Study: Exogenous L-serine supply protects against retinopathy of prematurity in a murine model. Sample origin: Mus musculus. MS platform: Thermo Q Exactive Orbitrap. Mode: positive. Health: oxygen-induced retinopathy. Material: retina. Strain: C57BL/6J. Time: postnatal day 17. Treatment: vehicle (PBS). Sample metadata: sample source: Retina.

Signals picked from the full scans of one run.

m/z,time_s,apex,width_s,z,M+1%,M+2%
123.055,745,7.2e4,25,-,-,-
219.004,745,6.4e4,11,-,-,-
203.138,745,5.4e4,14,-,-,-
216.062,745,4.4e4,8,-,-,-
335.063,745,4.2e4,10,-,-,-
163.071,745,4.2e4,6,-,-,-
125.076,745,3.4e4,24,-,-,-
245.562,745,3.0e4,9,-,-,-
233.914,747,2.0e5,31,-,-,-
378.070,747,1.3e5,9,-,-,-
264.039,747,8.8e4,9,-,-,-
360.060,747,5.9e4,9,-,-,-
146.027,747,5.1e4,19,-,-,-
149.023,747,5.1e4,30,-,-,-
273.036,747,4.3e4,9,-,-,-
303.047,747,3.6e4,6,-,-,-
416.859,747,2.9e4,5,-,-,-
100.056,747,2.6e4,12,-,-,-
170.057,748,1.3e5,15,-,-,-
218.983,748,5.8e4,12,-,-,-
278.909,748,3.5e4,13,-,-,-
340.930,748,2.9e4,7,-,-,-
131.971,748,2.2e4,12,-,-,-
176.961,749,2.0e5,15,-,-,-
198.027,749,1.2e5,9,-,-,-
280.963,749,8.8e4,14,-,-,-
130.076,749,7.8e4,10,-,-,-
147.107,749,7.7e4,11,-,-,-
336.893,749,5.3e4,15,-,-,-
237.910,749,4.5e4,27,-,-,-
132.964,749,2.7e4,22,-,-,-
190.060,749,2.7e4,22,-,-,-
148.082,749,2.4e4,8,-,-,-
200.997,750,1.5e5,15,-,-,-
82.066,750,1.1e5,11,-,-,-
332.155,750,6.5e4,7,-,-,-
414.116,750,6.1e4,8,-,-,-
173.091,750,5.1e4,11,-,-,-
136.021,750,3.7e4,18,-,-,-
122.084,750,3.3e4,18,-,-,-
102.055,751,2.3e5,12,-,-,-
190.118,751,1.8e5,10,-,-,-
451.166,751,1.3e5,10,-,-,-
136.039,751,7.3e4,7,-,-,-
343.053,751,6.8e4,10,-,-,-
131.081,751,4.3e4,12,-,-,-
127.087,751,3.8e4,23,-,-,-
683.342,751,3.3e4,8,-,-,-
144.950,751,3.0e4,25,-,-,-
263.086,753,1.6e5,8,-,-,-
241.081,753,1.1e5,8,-,-,-
158.044,753,1.1e5,10,-,-,-
269.076,753,1.1e5,8,-,-,-
259.253,753,5.8e4,10,-,-,-
631.168,753,5.0e4,7,-,-,-
355.073,753,5.0e4,10,-,-,-
245.076,753,4.6e4,7,-,-,-
166.062,753,4.4e4,10,-,-,-
185.055,753,4.1e4,7,-,-,-
171.076,753,3.9e4,10,-,-,-
69.034,753,3.7e4,8,-,-,-
574.195,753,3.6e4,8,-,-,-
141.138,753,3.6e4,36,-,-,-
250.987,753,3.5e4,17,-,-,-
154.122,753,3.2e4,11,-,-,-
103.076,753,2.7e4,21,-,-,-
131.994,753,2.6e4,15,-,-,-
187.124,753,2.6e4,26,-,-,-
389.179,753,2.4e4,8,-,-,-
280.091,755,2.1e5,10,-,-,-
342.112,755,7.5e4,10,-,-,-
360.122,755,7.4e4,8,-,-,-
256.973,755,6.1e4,11,-,-,-
78.346,755,5.4e4,21,-,-,-
188.037,755,5.0e4,15,-,-,-
75.100,755,3.7e4,15,-,-,-
628.949,755,3.6e4,15,-,-,-
115.521,755,3.5e4,15,-,-,-
288.118,755,3.1e4,24,-,-,-
318.076,755,2.7e4,10,-,-,-
82.130,755,2.3e4,15,-,-,-
86.097,756,1.4e5,14,-,-,-
362.082,756,1.3e5,8,-,-,-
190.107,756,7.3e4,30,-,-,-
130.097,756,6.4e4,10,-,-,-
410.139,756,5.9e4,7,-,-,-
284.105,756,5.5e4,8,-,-,-
156.112,756,5.2e4,9,-,-,-
826.841,756,4.7e4,8,-,-,-
240.099,756,3.9e4,10,-,-,-
462.079,756,3.5e4,33,-,-,-
266.122,756,3.5e4,9,-,-,-
427.094,756,3.0e4,11,-,-,-
67.159,756,2.8e4,37,-,-,-
515.211,756,2.6e4,7,-,-,-
156.101,756,2.4e4,12,-,-,-
277.138,757,9.0e4,8,-,-,-
147.114,757,8.1e4,11,-,-,-
264.118,757,5.5e4,9,-,-,-
506.097,757,5.1e4,12,-,-,-
140.010,757,2.5e4,8,-,-,-
156.041,759,9.2e4,36,-,-,-
134.045,760,5.2e4,11,-,-,-
291.081,760,4.3e4,7,-,-,-
528.105,760,2.8e4,12,-,-,-
152.056,761,1.9e5,12,-,-,-
93.045,761,1.7e5,12,-,-,-
95.061,761,1.4e5,14,-,-,-
164.090,761,4.9e4,6,-,-,-
88.445,761,4.6e4,25,-,-,-
111.068,761,4.3e4,7,-,-,-
100.056,761,3.6e4,22,-,-,-
137.046,761,3.3e4,9,-,-,-
386.046,761,3.2e4,7,-,-,-
278.124,763,1.3e5,12,-,-,-
157.073,763,1.2e5,11,-,-,-
291.117,763,8.8e4,7,-,-,-
278.909,763,6.0e4,15,-,-,-
217.154,763,5.5e4,18,-,-,-
117.076,763,4.3e4,14,-,-,-
334.123,764,1.4e5,8,-,-,-
164.084,764,1.3e5,14,-,-,-
361.181,764,9.7e4,8,-,-,-
89.068,764,8.8e4,11,-,-,-
81.045,764,6.9e4,170,-,-,-
84.560,764,6.7e4,14,-,-,-
88.444,764,5.7e4,10,-,-,-
139.123,764,5.6e4,25,-,-,-
133.976,764,4.5e4,27,-,-,-
112.087,764,3.9e4,29,-,-,-
138.599,764,3.1e4,8,-,-,-
405.160,766,1.7e5,10,1,15,-
145.608,766,1.6e5,10,-,-,-
146.578,766,1.5e5,10,-,-,-
73.063,766,1.1e5,4,-,-,-
76.028,766,9.1e4,12,-,-,-
79.044,766,8.2e4,10,-,-,-
196.039,766,3.9e4,18,-,-,-
826.820,766,3.7e4,10,-,-,-
316.893,766,3.6e4,14,-,-,-
905.681,766,3.6e4,38,-,-,-
115.520,766,3.6e4,40,-,-,-
91.686,766,3.6e4,8,-,-,-
353.785,766,3.2e4,13,-,-,-
82.053,766,3.0e4,15,-,-,-
226.419,766,2.9e4,18,-,-,-
89.089,766,2.7e4,10,-,-,-
77.037,766,2.7e4,7,-,-,-
117.066,766,2.6e4,15,-,-,-
95.160,766,2.6e4,17,-,-,-
67.311,766,2.5e4,29,-,-,-
85.076,766,2.2e4,16,-,-,-
146.580,767,7.6e4,13,-,-,-
145.606,767,7.3e4,11,-,-,-
84.559,767,6.3e4,8,-,-,-
101.094,767,6.2e4,5,-,-,-
133.977,767,5.9e4,8,-,-,-
157.236,767,5.4e4,11,-,-,-
279.533,767,4.8e4,11,-,-,-
683.323,767,4.6e4,10,-,-,-
207.123,767,4.5e4,63,-,-,-
69.034,767,4.3e4,7,-,-,-
263.073,767,4.1e4,7,-,-,-
78.377,767,3.7e4,26,-,-,-
489.247,767,3.6e4,8,-,-,-
69.857,767,3.4e4,30,-,-,-
84.396,767,2.6e4,19,-,-,-
84.002,767,2.5e4,28,-,-,-
67.008,767,2.5e4,25,-,-,-
68.076,767,2.5e4,32,-,-,-
69.328,767,2.4e4,20,-,-,-
92.659,767,2.3e4,11,-,-,-
291.070,767,2.2e4,26,-,-,-
89.553,767,2.2e4,10,-,-,-
146.062,768,1.1e5,7,-,-,-
146.067,768,7.3e4,6,-,-,-
146.069,768,6.7e4,10,-,-,-
146.065,768,6.2e4,7,-,-,-
78.346,768,5.9e4,10,-,-,-
146.581,768,5.9e4,10,-,-,-
145.995,768,5.6e4,11,-,-,-
574.186,768,5.5e4,10,-,-,-
69.882,768,4.3e4,13,-,-,-
82.954,768,3.9e4,14,-,-,-
336.068,768,3.8e4,10,-,-,-
88.446,768,3.8e4,18,-,-,-
84.081,768,3.7e4,29,-,-,-
100.631,768,3.6e4,27,-,-,-
68.386,768,2.8e4,10,-,-,-
283.018,768,2.8e4,15,-,-,-
93.151,768,2.5e4,8,-,-,-
85.070,768,2.3e4,26,-,-,-
69.012,768,2.2e4,24,-,-,-
72.056,770,1.8e5,11,-,-,-
73.064,770,9.5e4,10,-,-,-
125.071,770,8.5e4,369,-,-,-
130.159,770,8.3e4,308,-,-,-
88.445,770,5.5e4,8,-,-,-
86.046,770,5.4e4,11,-,-,-
221.800,770,4.9e4,17,-,-,-
100.631,770,4.6e4,10,-,-,-
127.098,770,4.3e4,42,-,-,-
187.126,770,4.2e4,10,-,-,-
67.615,770,4.0e4,18,-,-,-
309.128,770,3.4e4,12,-,-,-
90.492,770,3.4e4,13,-,-,-
78.315,770,3.4e4,24,-,-,-
83.791,770,2.8e4,11,-,-,-
96.081,770,2.6e4,19,-,-,-
133.907,770,2.5e4,20,-,-,-
77.808,770,2.3e4,12,-,-,-
261.036,771,1.7e5,11,-,-,-
263.086,771,4.9e4,15,-,-,-
278.099,771,2.5e4,10,-,-,-
100.051,773,1.5e5,11,-,-,-
73.040,773,8.5e4,10,-,-,-
299.084,773,7.7e4,9,-,-,-
444.030,773,6.7e4,10,-,-,-
283.116,773,4.6e4,8,-,-,-
78.347,773,4.2e4,18,-,-,-
259.091,773,2.7e4,7,-,-,-
198.052,774,1.4e5,10,-,-,-
238.044,774,9.0e4,14,-,-,-
260.075,774,8.8e4,10,-,-,-
214.070,774,5.2e4,8,-,-,-
346.040,774,4.9e4,7,-,-,-
168.065,774,3.9e4,7,-,-,-
590.089,774,3.8e4,6,-,-,-
145.013,774,3.2e4,15,-,-,-
258.184,774,2.6e4,12,-,-,-
154.122,774,2.4e4,14,-,-,-
105.954,775,5.6e4,19,-,-,-
149.063,775,2.3e4,10,-,-,-
238.037,777,7.8e4,10,-,-,-
190.060,777,2.2e4,18,-,-,-
112.051,778,1.9e5,12,-,-,-
176.961,778,1.6e5,11,-,-,-
241.128,778,1.5e5,14,-,-,-
336.139,778,1.1e5,10,1,11,-
192.032,778,7.5e4,15,-,-,-
350.155,778,7.3e4,10,-,-,-
164.091,778,3.8e4,11,-,-,-
218.974,778,3.4e4,11,-,-,-
127.039,778,3.0e4,8,-,-,-
130.076,778,2.6e4,11,-,-,-
306.100,778,2.5e4,10,-,-,-
161.173,778,2.5e4,5,-,-,-
147.108,778,2.3e4,12,-,-,-
134.044,778,2.2e4,12,-,-,-
204.086,779,4.0e4,7,-,-,-
508.001,779,3.9e4,19,-,-,-
254.938,779,3.4e4,10,-,-,-
360.149,779,3.1e4,21,-,-,-
198.943,779,2.3e4,15,-,-,-
160.170,782,2.5e5,5,1,9,-
248.075,782,1.4e5,7,-,-,-
130.061,782,1.3e5,8,-,-,-
161.130,782,8.0e4,15,-,-,-
131.081,782,7.3e4,9,-,-,-
197.988,782,6.8e4,18,-,-,-
146.027,782,4.0e4,12,-,-,-
226.083,782,3.5e4,11,-,-,-
138.055,782,3.3e4,11,-,-,-
156.112,782,2.5e4,11,-,-,-
70.066,784,1.3e5,4,-,-,-
108.056,784,8.5e4,22,-,-,-
101.060,784,6.4e4,14,-,-,-
223.044,784,4.6e4,26,-,-,-
243.025,784,3.0e4,12,-,-,-
84.056,784,2.4e4,14,-,-,-
220.003,785,1.2e5,30,-,-,-
132.049,785,1.2e5,15,-,-,-
104.089,785,8.2e4,4,-,-,-
176.144,785,4.7e4,12,-,-,-
159.112,785,4.6e4,12,-,-,-
116.071,786,2.4e5,14,-,-,-
70.066,786,2.2e5,7,-,-,-
115.087,786,1.8e5,10,-,-,-
164.008,786,1.6e5,32,-,-,-
343.011,786,1.5e5,19,-,-,-
104.089,786,1.3e5,5,-,-,-
114.055,786,1.2e5,9,-,-,-
466.019,786,7.9e4,14,-,-,-
266.122,786,7.7e4,11,-,-,-
244.039,786,7.0e4,16,-,-,-
367.047,786,5.9e4,9,-,-,-
213.123,786,5.5e4,21,-,-,-
133.097,786,4.7e4,9,-,-,-
141.065,786,4.2e4,9,-,-,-
97.076,786,3.8e4,27,-,-,-
177.099,788,5.2e4,9,-,-,-
160.073,788,3.6e4,16,-,-,-
220.999,788,3.2e4,25,-,-,-
249.071,788,2.2e4,11,-,-,-
424.063,789,1.1e5,10,-,-,-
142.057,789,3.2e4,10,-,-,-
248.112,789,2.2e4,17,-,-,-
355.018,790,1.1e5,8,-,-,-
82.066,790,1.1e5,13,-,-,-
198.084,790,9.2e4,11,-,-,-
372.544,790,7.7e4,8,-,-,-
128.070,790,5.0e4,16,-,-,-
105.954,790,4.3e4,33,-,-,-
104.364,790,4.2e4,11,-,-,-
308.090,790,3.6e4,12,-,-,-
422.977,790,3.3e4,19,-,-,-
565.082,790,3.1e4,8,-,-,-
299.969,790,3.0e4,24,-,-,-
462.086,790,2.7e4,16,-,-,-
245.089,792,1.5e5,11,-,-,-
207.018,792,9.5e4,11,-,-,-
305.026,792,7.9e4,19,-,-,-
744.080,792,6.9e4,8,-,-,-
271.131,792,6.0e4,15,-,-,-
389.131,792,5.7e4,9,-,-,-
209.016,792,4.3e4,11,-,-,-
103.778,792,4.3e4,9,-,-,-
78.346,792,4.2e4,15,-,-,-
100.630,792,3.5e4,11,-,-,-
462.080,792,3.5e4,13,-,-,-
69.883,792,3.4e4,12,-,-,-
214.058,792,3.3e4,8,-,-,-
120.966,792,3.3e4,32,-,-,-
133.976,792,3.3e4,8,-,-,-
87.268,792,3.0e4,14,-,-,-
115.520,792,2.9e4,15,-,-,-
628.944,792,2.9e4,16,-,-,-
167.990,792,2.6e4,11,-,-,-
78.315,792,2.5e4,8,-,-,-
69.856,792,2.3e4,12,-,-,-
589.027,792,2.3e4,12,-,-,-
187.123,792,2.3e4,9,-,-,-
84.562,793,5.2e4,10,-,-,-
78.347,793,4.1e4,12,-,-,-
165.992,793,3.9e4,11,-,-,-
683.366,793,3.6e4,6,-,-,-
88.445,793,3.0e4,16,-,-,-
88.446,793,2.7e4,15,-,-,-
157.237,793,2.6e4,25,-,-,-
446.045,793,2.4e4,15,-,-,-
78.377,793,2.4e4,7,-,-,-
78.348,793,2.3e4,9,-,-,-
79.534,793,2.2e4,15,-,-,-
104.363,795,5.5e4,13,-,-,-
78.345,795,5.3e4,12,-,-,-
69.882,795,3.6e4,11,-,-,-
221.798,795,3.3e4,12,-,-,-
185.990,795,2.8e4,24,-,-,-
86.822,795,2.7e4,12,-,-,-
179.981,795,2.6e4,21,-,-,-
83.791,795,2.4e4,8,-,-,-
826.879,795,2.3e4,9,-,-,-
338.029,796,1.6e5,9,-,-,-
103.779,796,5.4e4,15,-,-,-
183.043,796,4.9e4,12,-,-,-
84.562,796,4.4e4,17,-,-,-
364.993,796,3.0e4,19,-,-,-
152.070,796,2.8e4,7,-,-,-
221.795,796,2.7e4,13,-,-,-
233.112,796,2.2e4,7,-,-,-
282.117,797,5.2e4,9,-,-,-
137.045,798,2.5e4,25,-,-,-
446.185,798,2.3e4,6,-,-,-
241.985,800,3.2e4,32,-,-,-
104.129,800,2.4e4,9,-,-,-
104.052,801,1.8e5,5,-,-,-
87.030,801,7.1e4,14,-,-,-
86.047,801,6.6e4,13,-,-,-
190.060,801,2.2e4,18,-,-,-
86.075,802,5.9e4,12,-,-,-
263.086,802,3.3e4,9,-,-,-
245.076,802,3.1e4,10,-,-,-
237.910,802,3.1e4,39,-,-,-
449.076,804,5.6e4,9,-,-,-
111.075,804,3.5e4,22,-,-,-
158.092,804,2.9e4,9,-,-,-
218.113,804,2.7e4,9,-,-,-
144.950,804,2.7e4,74,-,-,-
431.101,805,7.6e4,9,1,12,-
444.030,805,5.7e4,9,-,-,-
606.083,805,5.6e4,11,1,19,-
298.051,805,2.4e4,9,-,-,-
104.052,806,1.1e5,5,-,-,-
152.056,806,5.8e4,13,-,-,-
132.065,806,3.2e4,21,-,-,-
120.065,809,1.8e5,16,-,-,-
352.116,809,3.5e4,9,-,-,-
176.961,810,6.8e4,19,-,-,-
405.008,810,4.7e4,7,-,-,-
598.066,810,2.7e4,10,-,-,-
246.079,812,8.8e4,16,1,8,-
318.176,812,3.1e4,17,-,-,-
218.983,812,2.6e4,17,-,-,-
200.997,812,2.3e4,17,-,-,-
257.089,813,2.7e4,6,-,-,-
293.083,813,2.5e4,6,-,-,-
199.008,813,2.2e4,12,-,-,-
116.107,814,2.8e4,36,-,-,-
347.073,814,2.5e4,8,-,-,-
139.018,815,1.4e5,39,-,-,-
